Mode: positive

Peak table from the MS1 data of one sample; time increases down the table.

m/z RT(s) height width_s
143.971 251 8.1e0 4
114.072 251 8.7e0 5
611.144 252 3.5e1 6
113.966 252 5.2e1 4
112.011 253 1.6e1 5
111.018 253 3.9e1 6
237.195 254 4.2e1 3
141.963 255 4.8e1 7
131.977 255 4.1e0 5
171.994 256 8.6e0 4
694.065 256 1.6e1 5
115.964 256 1.4e1 7
434.112 257 8.7e1 3
1211.301 257 6.4e1 3
594.167 257 2.6e1 6
633.109 257 3.5e1 4
1189.290 257 2.2e1 4
652.071 257 2.2e1 3
102.092 258 6.1e0 5
537.217 258 1.3e1 2
139.025 258 7.1e0 6
577.126 260 2.5e1 3
817.204 260 1.2e1 3
340.085 261 7.1e0 5
128.955 262 6.3e1 7
111.020 262 4.7e1 8
186.958 262 3.7e1 12
147.044 262 2.3e1 4
110.013 262 1.3e1 6
779.175 263 5.6e1 3
105.032 263 4.4e1 4
811.118 263 9.4e1 2
179.074 263 8.6e1 3
114.071 263 9.1e0 6
771.193 264 4.2e1 2
102.089 264 9.1e0 5
1303.261 265 7.1e1 3
1465.278 265 4.3e1 3
114.986 265 8.1e0 4
1302.221 266 7.4e1 4
785.187 266 3.0e1 2
624.150 266 2.8e1 5
115.966 268 1.8e1 4
182.981 268 1.3e1 2
112.962 268 1.3e1 3
579.163 269 5.0e1 5
141.964 269 5.0e1 5
565.149 269 2.1e1 3
117.967 269 7.1e0 4
186.961 270 4.3e1 5
110.018 270 1.4e1 7
801.214 271 5.0e1 4
100.504 271 7.1e0 5
715.139 272 7.0e1 2
111.017 272 4.7e1 7
654.121 272 1.7e1 4
102.097 272 9.1e0 7
149.951 272 7.5e0 9
112.017 273 2.6e1 10
139.984 273 9.6e0 3
128.955 273 6.8e1 6
110.016 273 1.7e1 4
143.118 274 7.2e0 3
114.072 275 1.0e1 4
163.137 278 5.7e1 2
607.145 278 1.4e1 4
159.969 278 1.3e1 7
112.954 278 1.3e1 4
139.027 278 9.2e0 5
323.128 279 8.5e1 2
669.172 279 5.1e1 3
312.127 280 2.2e1 4
316.071 280 7.0e0 4
149.035 280 6.1e0 5
522.198 280 5.2e0 3
653.161 281 5.1e0 4
147.045 281 6.6e1 4
113.965 282 7.3e1 36
540.239 282 5.1e1 3
596.178 282 2.2e1 5
595.159 283 6.0e1 7
258.881 283 8.1e0 5
159.978 283 1.0e1 4
102.091 283 9.1e0 4
128.950 284 5.0e1 5
451.118 284 2.2e1 3
100.506 284 9.1e0 5
130.969 285 7.6e1 32
479.117 285 5.1e1 4
579.182 285 4.1e0 5
126.948 286 7.1e0 5
131.974 287 5.6e0 5
111.018 288 4.8e1 10
154.996 288 1.7e1 5
577.164 288 5.5e1 6
128.953 289 5.6e1 18
100.508 289 1.2e1 3
595.167 290 5.9e1 3
857.112 290 1.9e1 4
147.045 291 5.0e1 4
115.963 291 1.3e1 5
177.057 292 6.1e1 4
114.076 292 8.1e0 3
110.015 293 1.6e1 6
111.974 294 1.6e1 6
347.075 295 7.8e1 4
113.962 295 5.6e1 3
595.172 296 5.4e1 8
677.183 296 3.5e1 5
182.190 297 4.4e1 4
138.003 297 5.1e0 4
579.160 297 2.3e1 4
131.928 297 4.1e0 3
141.002 297 4.1e0 2
130.969 298 7.3e1 12
203.036 298 3.0e0 3
577.152 299 6.7e1 5
111.022 299 6.4e1 11
141.967 299 4.7e1 3
114.972 299 1.7e1 6
171.992 299 1.5e1 6
127.960 299 5.1e0 4
110.019 300 1.7e1 12
569.313 300 9.5e1 4
110.012 301 1.5e1 5
239.094 302 5.1e0 7
113.966 303 7.7e1 17
171.998 303 2.0e1 3
145.935 303 1.5e1 6
115.967 303 1.2e1 5
589.186 304 1.4e1 3
341.139 304 8.1e0 3
143.959 304 6.4e0 5
126.964 304 7.0e0 5
112.011 305 3.2e1 6
594.270 305 2.0e1 6
554.229 306 6.1e0 5
139.033 306 5.3e0 3
114.966 306 1.7e1 5
139.967 306 8.1e0 4
838.422 306 6.1e0 5
140.956 306 5.1e0 6
127.039 307 2.7e1 2
595.173 307 5.5e1 4
110.017 307 1.9e1 5
155.978 308 7.1e0 5
125.984 308 5.1e0 6
145.929 309 1.3e1 3
100.506 309 1.1e1 5
787.204 309 2.8e1 4
114.970 309 1.1e1 3
130.967 310 7.7e1 6
639.192 310 5.8e1 4
539.265 311 8.1e0 6
112.016 312 2.2e1 4
114.080 312 6.7e0 4
110.020 313 1.4e1 8
184.981 313 1.0e1 4
112.012 314 2.1e1 4
115.963 315 2.4e1 5
171.987 315 1.7e1 4
126.963 317 8.5e0 4
629.044 317 8.1e0 3
592.049 317 7.8e1 5
141.965 317 5.9e1 2
497.132 317 2.1e1 6
354.089 318 5.3e1 6
589.073 318 3.3e1 4
332.080 318 2.3e1 3
214.185 318 7.8e1 3
546.065 318 3.6e1 5
509.123 318 1.7e1 4
114.081 320 1.1e1 4
351.073 320 3.6e1 4
114.969 321 1.4e1 5
100.505 321 1.4e1 8
112.015 322 2.7e1 7
145.926 322 1.1e1 4
117.929 322 9.1e0 5
157.034 322 5.3e0 4
199.974 323 4.7e0 5
141.965 324 6.4e1 4
154.998 325 2.1e1 7
275.892 325 7.8e0 4
115.966 325 2.6e1 6
128.953 326 6.9e1 14
140.960 326 7.6e0 8
802.190 326 4.1e0 3
171.987 326 1.2e1 5
741.144 326 6.1e0 6
113.963 328 7.0e1 14
186.958 328 5.3e1 5
111.977 328 1.9e1 4
112.957 328 1.4e1 3
114.972 328 1.5e1 4
303.905 329 5.1e0 4
112.016 329 3.4e1 3
258.882 330 1.1e1 3
102.091 330 1.0e1 5
102.031 330 7.4e0 6
